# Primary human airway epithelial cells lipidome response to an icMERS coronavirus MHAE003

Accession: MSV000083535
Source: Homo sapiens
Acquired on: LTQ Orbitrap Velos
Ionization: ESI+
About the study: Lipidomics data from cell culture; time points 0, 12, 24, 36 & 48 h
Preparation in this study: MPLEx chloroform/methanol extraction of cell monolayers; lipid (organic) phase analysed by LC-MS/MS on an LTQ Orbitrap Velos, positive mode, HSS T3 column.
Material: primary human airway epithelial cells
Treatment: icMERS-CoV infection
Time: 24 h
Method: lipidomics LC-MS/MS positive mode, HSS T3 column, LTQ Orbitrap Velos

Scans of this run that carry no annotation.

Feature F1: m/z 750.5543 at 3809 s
data = [(183.9998,30),(185.0305,7),(361.3139,9),(364.3047,4),(370.9669,5),(387.3102,3),(388.3859,4),(390.2748,46),(412.2840,12),(565.6429,5),(587.6425,3),(595.5609,3),(609.6251,15),(626.6733,31),(627.6899,4),(663.5403,4),(690.6997,4),(692.6320,5),(706.4869,5),(707.5948,100),(721.5221,3),(731.8083,9),(732.7185,28),(733.7477,6)]

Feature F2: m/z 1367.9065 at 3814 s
data = [(547.7704,39),(548.6377,27),(571.6346,36),(607.1627,39),(689.9036,32),(721.5544,26),(746.6372,31),(764.7224,25),(783.3707,27),(794.6458,27),(820.8519,100),(823.6581,37),(849.8206,44),(985.1622,25),(999.9163,23),(1043.0795,20),(1077.1561,48),(1083.9011,22),(1125.1433,21),(1165.2416,51),(1192.3201,28),(1206.0305,24),(1222.1748,19),(1254.1398,19),(1308.2606,25),(1314.1925,35),(1315.3481,37),(1350.0459,77)]

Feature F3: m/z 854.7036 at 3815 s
data = [(124.9996,3),(184.0727,100),(185.0761,10),(671.6124,24),(795.6053,17)]

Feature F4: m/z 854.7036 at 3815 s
data = [(184.0402,11),(184.9791,3),(713.7715,28),(767.7048,3),(794.7784,14),(795.7666,100),(796.7603,5),(836.8992,17),(837.7802,6)]

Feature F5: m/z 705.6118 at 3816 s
data = [(184.0435,99),(185.1431,7),(340.2890,9),(341.3474,5),(342.3146,7),(364.2326,14),(365.3666,21),(366.3904,16),(367.3450,6),(392.3078,26),(393.3393,19),(449.5471,5),(477.5201,4),(563.7357,5),(564.6429,37),(579.4845,9),(593.5198,5),(607.6708,6),(645.0349,6),(645.7847,9),(646.6480,7),(647.7045,10),(649.6787,12),(669.8251,8),(673.7889,11),(686.8243,32),(687.7594,100),(688.7277,21)]

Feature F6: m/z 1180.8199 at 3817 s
data = [(396.3348,31),(538.0592,30),(554.4609,52),(570.4271,31),(578.3878,68),(580.8251,55),(586.7583,25),(592.4233,70),(593.2914,27),(596.4997,55),(606.6053,24),(640.6932,31),(677.0247,36),(694.9241,68),(759.9961,32),(802.3624,30),(885.1178,24),(898.9677,35),(913.8741,73),(993.1146,27),(1013.7808,24),(1018.7957,24),(1079.7456,82),(1119.1306,25),(1142.8795,28),(1148.1711,57),(1153.3270,36),(1163.0126,100)]

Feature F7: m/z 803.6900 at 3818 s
data = [(184.0794,100),(185.0611,10),(186.1047,4),(662.8258,6),(785.7908,21)]

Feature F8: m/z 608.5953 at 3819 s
data = [(296.3521,8),(496.4340,3),(551.3992,4),(552.4446,23),(589.7659,7),(590.7535,100),(591.7089,38)]

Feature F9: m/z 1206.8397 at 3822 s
data = [(433.3851,5),(500.6733,7),(540.1688,5),(576.6741,8),(588.6275,6),(720.8243,10),(736.1025,6),(862.8652,10),(878.9285,5),(1037.1173,7),(1042.8447,6),(1044.0793,24),(1044.9851,100),(1045.8354,13),(1065.0341,5),(1146.1825,9),(1163.0382,12),(1189.2999,17),(1190.1777,5)]

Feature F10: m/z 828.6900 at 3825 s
data = [(184.0551,100),(185.0520,10),(643.7676,10),(666.6791,5),(686.7567,7),(687.7947,35),(768.7111,3),(769.9093,8),(810.7803,29),(811.8198,3)]

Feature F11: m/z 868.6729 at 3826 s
data = [(184.0102,100),(208.0189,5),(661.7167,8),(683.6897,62),(770.7920,5),(781.6600,10),(808.6653,3),(809.7672,11),(850.0580,3),(850.8315,6)]

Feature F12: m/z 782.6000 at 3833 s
data = [(364.3003,9),(390.3357,15),(391.4024,41),(392.3303,100),(393.2923,6),(419.3980,6),(420.3734,7),(599.6863,5),(641.6957,5),(723.5648,25),(738.6827,19),(739.6685,17),(764.7267,22)]

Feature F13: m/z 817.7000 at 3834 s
data = [(184.0652,100),(185.0341,26),(186.0203,9),(631.6643,6),(632.6911,38),(799.7812,28)]

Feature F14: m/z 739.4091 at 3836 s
data = [(339.9832,17),(347.3666,27),(365.3692,100),(370.4363,5),(606.6926,3),(608.7838,4),(683.5540,4),(720.5759,5),(721.8733,24),(722.4982,28)]

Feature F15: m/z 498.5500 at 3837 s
data = [(479.7325,30),(480.7100,3),(498.5477,100)]

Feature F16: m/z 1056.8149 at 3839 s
data = [(428.2717,12),(444.4300,32),(446.5482,8),(454.4306,9),(470.4614,17),(471.2470,12),(496.4506,13),(497.7836,11),(603.4803,11),(604.6560,41),(605.7706,24),(631.6704,11),(749.7838,30),(790.6588,14),(804.6300,9),(816.5658,9),(845.7303,8),(881.5963,24),(882.2369,11),(895.8499,24),(959.1754,9),(996.4308,12),(997.1648,10),(998.9271,13),(1025.0675,11),(1038.2477,9),(1039.0410,100),(1040.2758,14)]

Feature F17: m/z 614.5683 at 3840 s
data = [(118.1223,7),(264.2643,3),(292.2986,8),(496.5434,19),(497.5471,100),(551.5917,9),(558.4148,4)]

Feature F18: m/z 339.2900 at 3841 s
data = [(83.0840,8),(95.0564,20),(97.1095,10),(107.1336,5),(109.0828,18),(111.1413,9),(121.1034,19),(123.0965,6),(125.1106,4),(135.0856,31),(137.0515,4),(139.1405,5),(149.0916,16),(153.1316,5),(163.1400,12),(165.1899,6),(167.2024,4),(177.1432,8),(191.2264,6),(209.2242,3),(247.2767,50),(265.2620,100),(321.3339,8)]

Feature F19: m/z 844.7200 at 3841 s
data = [(124.9995,7),(184.0727,100),(185.0764,28),(186.0771,16)]

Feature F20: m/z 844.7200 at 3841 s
data = [(184.0869,27),(185.0732,10),(186.0892,7),(659.6946,100),(660.3060,4),(682.8231,4),(826.8347,13)]

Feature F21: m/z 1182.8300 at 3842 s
data = [(256.2164,26),(265.2114,24),(329.3437,27),(556.5187,25),(568.5554,38),(570.4448,32),(580.6039,62),(608.5679,37),(622.3151,30),(629.8696,22),(676.7333,38),(689.6824,25),(721.9008,26),(838.8973,40),(844.7982,28),(858.4308,45),(900.8489,37),(960.8761,23),(982.9320,28),(988.8132,61),(1053.8331,32),(1080.0562,36),(1108.7830,27),(1119.4950,38),(1139.0265,28),(1142.4884,55),(1148.0961,22),(1164.7671,100)]

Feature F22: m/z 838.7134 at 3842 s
data = [(146.9813,15),(184.0727,10),(207.9973,5),(654.6124,14),(655.6177,100),(778.6029,4),(779.6097,49)]

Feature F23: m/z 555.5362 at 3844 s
data = [(145.1340,8),(173.1456,27),(201.1682,100),(202.1872,11),(219.1546,10),(243.2410,10),(313.3237,13),(499.5671,6),(520.7618,3),(537.6296,93),(538.5775,15)]

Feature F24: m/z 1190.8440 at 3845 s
data = [(472.7024,15),(551.6558,15),(562.3441,13),(581.6005,16),(588.6473,38),(614.5009,13),(629.6348,12),(685.6584,43),(686.8440,23),(702.8694,12),(704.1174,12),(704.8629,27),(771.7124,20),(830.9153,14),(839.6036,12),(866.9226,13),(979.7982,13),(1026.8450,19),(1027.8394,26),(1029.0065,100),(1030.2252,13),(1032.8540,16),(1036.2100,12),(1115.1775,21),(1122.2646,13),(1155.0353,13),(1159.1918,22),(1173.0176,49)]

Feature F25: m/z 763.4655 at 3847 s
data = [(184.0928,19),(322.0694,25),(389.4446,45),(407.4154,100),(408.0601,3),(578.5964,8),(744.7351,5),(745.8983,14),(746.5447,22)]

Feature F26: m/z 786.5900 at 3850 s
data = [(184.0893,100),(364.3666,8),(365.3537,9),(390.3537,16),(391.3700,18),(392.4014,35),(393.3983,40),(394.4102,22),(395.4367,11),(397.4417,3),(645.7448,69),(767.7773,7),(768.7515,16)]

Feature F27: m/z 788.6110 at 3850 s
data = [(184.1049,100),(185.0846,6),(603.6668,22),(647.7744,11),(769.8490,4),(770.9177,5)]

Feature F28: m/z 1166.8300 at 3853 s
data = [(313.3007,16),(423.2809,14),(508.3920,34),(527.3103,17),(538.5848,15),(539.4652,20),(563.6541,36),(578.5328,16),(591.1066,17),(592.5802,24),(614.6320,33),(660.5178,86),(662.7983,28),(679.9225,28),(681.0408,97),(753.1163,43),(804.9346,39),(876.9078,24),(899.5709,13),(935.9150,14),(982.1613,37),(1005.0320,19),(1025.8800,25),(1052.6475,19),(1088.5737,19),(1116.7896,43),(1124.0347,43),(1149.3777,100)]

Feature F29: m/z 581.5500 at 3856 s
data = [(239.2251,11),(240.2447,7),(257.2524,3),(267.2835,10),(268.2866,7),(283.3410,3),(296.3228,5),(313.3167,41),(326.3740,11),(327.3274,5),(339.3231,11),(562.8531,18),(563.6780,100),(564.7279,4)]

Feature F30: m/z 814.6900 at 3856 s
data = [(184.0358,100),(184.9380,10),(629.7612,32),(673.7789,19),(796.8906,30)]

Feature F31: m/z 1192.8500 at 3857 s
data = [(420.4060,17),(514.3800,17),(539.5649,16),(543.7111,15),(564.3634,18),(568.5775,16),(578.6350,30),(587.6505,19),(588.6311,35),(595.6536,24),(605.3718,28),(608.6678,24),(610.6976,31),(611.4718,20),(671.2114,23),(884.7275,21),(909.5814,20),(927.0005,29),(957.9099,18),(1031.1190,32),(1046.9888,20),(1056.8921,19),(1059.3210,15),(1111.5116,29),(1117.0050,15),(1157.4969,25),(1175.1360,100),(1175.8483,81)]

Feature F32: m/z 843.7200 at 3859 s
data = [(184.0447,100),(185.0344,25),(186.0556,9),(658.6730,33),(825.7961,40)]

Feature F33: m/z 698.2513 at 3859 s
data = [(149.0444,64),(167.0550,30),(209.0111,4),(221.0837,100),(225.0422,100),(227.0214,6),(239.0942,70),(281.0502,30),(295.1022,39),(299.0608,61),(313.1124,7),(355.0688,12),(359.0272,3),(369.1208,15)]

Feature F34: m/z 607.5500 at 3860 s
data = [(135.1069,12),(137.1758,7),(149.1595,10),(151.1323,9),(163.1931,5),(165.2038,7),(247.2574,24),(248.2884,24),(249.2981,11),(250.3104,8),(265.3002,98),(266.2869,100),(267.3156,54),(268.3092,37),(269.3197,7),(293.2870,5),(294.3128,7),(322.3745,27),(341.3885,17),(342.3624,25),(343.4125,6),(532.6578,17),(533.6021,9),(550.8878,6),(551.5226,12),(588.7020,22),(589.8059,24)]

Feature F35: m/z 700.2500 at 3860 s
data = [(149.0444,68),(151.0414,9),(167.0548,24),(221.0837,100),(222.0841,25),(223.0802,35),(225.0422,71),(226.0423,22),(227.0382,25),(239.0943,76),(240.0949,19),(241.0909,22),(281.0500,21),(282.0510,9),(283.0472,13),(295.1025,60),(296.1033,26),(297.0998,37),(299.0607,39),(300.0616,17),(301.0580,24),(313.1120,9),(337.2731,7),(355.0703,8),(357.0665,8),(369.1202,32),(370.1213,18),(371.1189,34)]

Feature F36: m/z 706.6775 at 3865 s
data = [(184.0728,100),(185.0764,16)]

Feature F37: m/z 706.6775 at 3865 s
data = [(184.0313,54),(185.0773,9),(382.3831,3),(441.3929,10),(492.5696,4),(497.5710,5),(551.7964,5),(566.6399,5),(580.5665,7),(581.6119,8),(609.5930,6),(617.8040,4),(619.8807,4),(631.6780,76),(647.4795,6),(648.5900,7),(649.6943,100),(650.7841,6),(651.5247,4),(659.8884,15),(660.9121,7),(661.7639,8),(670.8379,5),(671.7090,4),(676.6631,6),(688.8123,21),(689.7957,40),(690.7661,15)]

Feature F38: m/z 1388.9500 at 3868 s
data = [(778.7778,32),(963.1792,58),(1025.1208,92),(1199.1974,24),(1329.6439,100),(1331.3219,44),(1372.7311,65)]

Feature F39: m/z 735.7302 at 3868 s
data = [(184.0162,32),(184.9332,5),(594.7343,5),(630.7112,59),(648.6830,100),(675.4580,3),(716.7682,7),(717.8597,8),(718.8066,7)]

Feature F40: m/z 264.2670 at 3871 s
data = [(83.0272,15),(121.1451,18),(125.0859,5),(132.1211,77),(133.1504,100),(135.1539,35),(139.1574,6),(149.1697,5),(167.1483,16),(177.1241,6),(178.1431,28),(179.0021,3),(192.1252,25),(204.1469,36),(205.1633,9),(220.2267,10),(222.2178,12),(228.1424,6),(232.2707,4),(235.1559,6),(236.2361,9)]

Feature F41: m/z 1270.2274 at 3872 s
data = [(404.1567,12),(519.4814,6),(526.6548,5),(539.6282,8),(555.3032,17),(631.2946,9),(648.7228,28),(656.6157,23),(665.5364,22),(669.6770,7),(683.5361,5),(709.6877,17),(777.8229,11),(818.8763,31),(822.0093,7),(828.8749,23),(931.8414,10),(938.8074,15),(1000.8066,10),(1041.9070,12),(1108.9441,18),(1209.6656,31),(1223.0321,5),(1224.0613,5),(1227.3937,15),(1234.5493,14),(1243.1702,9),(1252.3164,100)]

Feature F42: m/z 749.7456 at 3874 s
data = [(184.0159,59),(185.1106,14),(379.3861,6),(390.3687,8),(391.3496,8),(430.4125,8),(431.3111,7),(465.4804,6),(493.6015,8),(564.6813,14),(607.7152,11),(608.6614,45),(625.6519,17),(633.0439,7),(648.9000,6),(651.7640,11),(659.8835,6),(690.8013,10),(691.8383,24),(693.6671,17),(706.7009,15),(707.6899,34),(713.7615,7),(714.6279,9),(731.7815,100),(732.7474,24),(734.1074,7),(741.3391,11)]

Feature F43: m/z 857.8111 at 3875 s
data = [(184.0674,100),(185.0070,9),(507.3865,4),(524.6968,5),(548.4557,3),(575.5692,8),(583.5236,4),(617.7759,5),(658.7347,5),(672.7462,26),(685.8765,7),(695.9614,15),(714.9456,7),(715.8845,7),(716.7649,23),(770.1556,8),(781.8811,4),(792.6554,4),(797.6549,17),(798.8035,33),(799.9517,11),(815.7837,17),(821.9329,9),(822.7864,5),(825.4987,4),(827.6646,4),(839.8997,82),(840.8523,12)]

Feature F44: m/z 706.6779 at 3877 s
data = [(184.0527,18),(340.3583,4),(579.5952,5),(580.5450,10),(601.7029,4),(608.5231,3),(630.7993,74),(648.7802,100),(649.8956,4),(650.8658,4),(658.9066,18),(659.9363,5),(671.8785,5),(688.7706,35),(689.7656,10)]

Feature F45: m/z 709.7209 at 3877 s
data = [(98.9110,6),(184.0723,10),(201.7956,6),(291.2827,8),(292.2982,17),(470.0638,7),(473.2667,6),(489.1209,6),(528.6892,6),(597.4415,27),(652.1847,6),(653.5043,100),(680.1924,6),(684.3132,7)]

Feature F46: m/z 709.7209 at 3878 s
data = [(341.4180,5),(521.5684,6),(551.8224,3),(563.7111,3),(581.0543,3),(585.7643,4),(604.6917,43),(607.7435,3),(611.6264,5),(622.6869,67),(623.3271,6),(632.8356,3),(633.8062,5),(637.1127,4),(645.8887,3),(650.1340,7),(651.7739,22),(653.6654,100),(654.5275,16),(663.9132,5),(664.7684,10),(673.8077,7),(674.7723,13),(689.7936,4),(690.9844,10),(691.8309,53),(692.7308,53),(693.4384,4)]

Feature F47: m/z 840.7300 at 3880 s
data = [(184.1674,5),(655.8135,17),(660.8709,3),(678.8466,100),(699.7675,10),(780.7653,8),(781.7556,71),(793.8236,4)]

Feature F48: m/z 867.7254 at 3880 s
data = [(184.0296,76),(496.6512,7),(660.8153,4),(682.6814,3),(683.7542,4),(684.7397,6),(726.8568,8),(780.7726,4),(806.8463,6),(807.7770,67),(808.7598,100),(809.8118,3),(849.8263,34)]

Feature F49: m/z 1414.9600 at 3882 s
data = [(547.7012,18),(573.4802,12),(644.4652,11),(773.8655,19),(823.5162,12),(825.5946,30),(828.5278,21),(843.7350,65),(848.7137,18),(851.4200,15),(869.6329,100),(871.7880,13),(878.1071,12),(880.7607,19),(897.4456,12),(1050.9716,23),(1185.4409,16),(1213.1703,21),(1225.3738,11),(1262.2999,16),(1285.1515,24),(1295.2122,12),(1303.2103,14),(1355.3595,14),(1379.5861,14),(1382.8954,19),(1396.5302,23),(1397.3311,39)]

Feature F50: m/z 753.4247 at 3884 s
data = [(339.9924,17),(361.3944,35),(379.3950,100),(697.6475,7),(735.8556,15),(736.5078,25)]

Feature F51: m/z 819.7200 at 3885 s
data = [(184.0479,100),(185.0182,29),(186.0953,9),(634.8219,8),(801.8568,14)]
